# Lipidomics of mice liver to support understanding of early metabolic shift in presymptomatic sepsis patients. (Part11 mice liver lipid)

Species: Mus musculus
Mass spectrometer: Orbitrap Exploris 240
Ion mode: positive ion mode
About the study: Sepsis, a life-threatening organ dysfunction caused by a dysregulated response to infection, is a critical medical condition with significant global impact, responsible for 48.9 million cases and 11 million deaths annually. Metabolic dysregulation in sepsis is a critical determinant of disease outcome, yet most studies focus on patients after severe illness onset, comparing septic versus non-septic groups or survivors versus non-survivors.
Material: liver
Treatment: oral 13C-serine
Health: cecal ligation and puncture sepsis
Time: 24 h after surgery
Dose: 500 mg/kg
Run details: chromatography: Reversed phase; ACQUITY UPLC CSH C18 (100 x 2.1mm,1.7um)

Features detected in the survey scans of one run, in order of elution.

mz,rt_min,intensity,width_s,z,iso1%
819.605,13.34,7.5e5,7,-,-
775.573,13.34,7.3e5,6,-,-
785.463,13.34,6.7e5,7,-,-
800.144,13.34,5.4e5,4,-,-
793.473,13.34,5.2e5,6,-,-
751.444,13.34,5.1e5,5,-,-
605.585,13.34,4.9e5,3,-,-
626.513,13.34,4.9e5,4,-,-
785.690,13.34,4.8e5,7,-,-
803.259,13.34,4.3e5,7,-,-
870.390,13.34,4.3e5,3,-,-
769.235,13.34,4.2e5,6,-,-
749.551,13.34,4.2e5,18,-,-
962.715,13.34,4.2e5,7,-,-
783.799,13.34,4.2e5,7,-,-
962.515,13.34,4.1e5,5,-,-
809.708,13.34,4.0e5,5,-,-
783.079,13.34,3.9e5,7,-,-
813.975,13.34,3.7e5,5,-,-
1198.636,13.34,3.6e5,6,-,-
811.372,13.34,3.5e5,5,-,-
879.649,13.34,3.4e5,7,-,-
973.721,13.34,3.3e5,7,-,-
808.149,13.34,3.3e5,7,3,181
795.031,13.34,3.2e5,8,-,-
769.122,13.34,3.2e5,5,3,163
962.115,13.34,3.1e5,3,-,-
854.629,13.34,3.0e5,5,-,-
855.879,13.34,2.9e5,5,-,-
828.361,13.34,2.8e5,5,-,-
811.262,13.34,2.6e5,5,-,-
638.656,13.35,8.2e5,7,1,50
804.928,13.35,6.3e5,8,3,78
787.135,13.35,5.1e5,7,-,-
809.929,13.35,4.9e5,4,-,-
962.316,13.35,4.9e5,8,-,-
798.476,13.35,4.6e5,7,-,-
877.646,13.35,4.5e5,5,-,-
803.093,13.35,4.5e5,7,-,-
799.922,13.35,4.5e5,3,3,100
